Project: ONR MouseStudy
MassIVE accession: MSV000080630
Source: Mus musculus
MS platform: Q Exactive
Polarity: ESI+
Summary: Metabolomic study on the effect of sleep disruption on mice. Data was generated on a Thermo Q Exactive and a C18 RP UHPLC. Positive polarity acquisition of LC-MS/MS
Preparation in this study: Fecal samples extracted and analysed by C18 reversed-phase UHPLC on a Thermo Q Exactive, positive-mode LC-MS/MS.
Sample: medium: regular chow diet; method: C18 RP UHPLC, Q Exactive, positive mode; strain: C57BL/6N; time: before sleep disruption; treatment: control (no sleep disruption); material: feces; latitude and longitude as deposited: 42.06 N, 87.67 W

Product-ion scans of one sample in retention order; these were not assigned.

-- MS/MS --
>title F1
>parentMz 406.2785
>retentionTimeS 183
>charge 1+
m/z  Abundance
81.0700  100
289.1792  92
95.0854  71
307.1891  65
109.1013  60
93.0699  59
121.1009  58
107.0853  56
133.1014  55
84.0809  52
119.0856  51
125.0960  51
135.0802  49
67.0546  46
95.0491  46
105.0698  44
353.2464  43
325.2013  42
109.0651  42
121.0647  40
86.0965  40
153.0914  39

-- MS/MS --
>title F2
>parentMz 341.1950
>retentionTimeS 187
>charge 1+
m/z  Abundance
341.1922  100
187.1481  81
81.0701  78
95.0856  67
99.0439  67
287.1639  60
119.0854  54
109.1010  53
147.0438  50
305.1746  47
107.0853  46
70.0654  46
145.1012  44
93.0699  43
295.1821  40
137.0595  40
95.0492  39
84.0810  37
111.0804  37
69.0702  36
121.1011  36
67.0546  35

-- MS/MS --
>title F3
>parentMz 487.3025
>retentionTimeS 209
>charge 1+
m/z  Abundance
353.2477  100
95.0855  84
121.1012  83
145.1011  82
147.1169  79
159.1168  77
365.1638  76
243.1382  75
107.0857  74
119.0857  73
81.0700  72
109.1012  70
84.0808  66
173.1323  61
307.2411  59
133.1012  54
105.0698  50
93.0698  48
131.0853  47
140.0678  46
135.1166  45
197.1324  43

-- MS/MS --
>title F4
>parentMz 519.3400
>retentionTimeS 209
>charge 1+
m/z  Abundance
173.1324  100
119.0858  88
159.1167  86
95.0855  82
107.0855  82
145.1011  75
81.0701  71
133.1012  65
109.1013  61
191.1427  60
93.0701  59
86.0965  57
121.1012  57
175.1478  57
185.1317  56
105.0697  54
131.0855  54
135.1167  49
187.1483  49
201.1631  48
189.1280  48
157.1010  46

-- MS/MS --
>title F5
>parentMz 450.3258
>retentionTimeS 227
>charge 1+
m/z  Abundance
450.3237  100
245.1375  11
81.0700  10
95.0854  8
123.0550  8
109.1011  7
133.1011  7
121.1011  7
119.0859  6
99.0806  6
227.1273  6
289.2162  6
107.0857  6
397.2244  6
93.0695  6
125.0959  5
67.0547  5
271.2049  5
138.0552  5
145.1011  5
84.0812  5
163.1125  5

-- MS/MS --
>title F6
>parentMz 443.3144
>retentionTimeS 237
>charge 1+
m/z  Abundance
95.0855  100
81.0700  94
159.1169  79
121.1011  77
119.0855  73
109.1014  73
93.0700  70
118.0863  70
161.1320  66
107.0856  60
135.1168  58
145.1016  57
173.1326  55
147.1169  53
99.0804  52
105.0700  50
319.2248  50
133.1012  49
301.2127  46
425.3047  45
157.1005  44
69.0701  43

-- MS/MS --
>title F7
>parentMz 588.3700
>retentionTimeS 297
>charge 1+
m/z  Abundance
81.0701  100
95.0854  91
107.0853  81
93.0699  81
121.1014  79
109.1011  78
67.0545  62
277.2166  61
99.0803  56
105.0698  54
125.0962  54
71.0858  53
135.1167  50
149.1328  46
83.0856  46
159.1170  45
79.0545  45
119.0858  45
97.1012  44
145.1008  44
147.1166  43
151.1117  40

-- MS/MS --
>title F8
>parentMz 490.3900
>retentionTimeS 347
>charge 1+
m/z  Abundance
490.3884  100
95.0855  10
176.9921  9
251.0319  7
69.0701  6
81.0699  5
75.0455  5
79.9495  5

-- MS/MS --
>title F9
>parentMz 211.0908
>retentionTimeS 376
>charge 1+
m/z  Abundance
168.0767  100
150.0662  23
169.0808  11
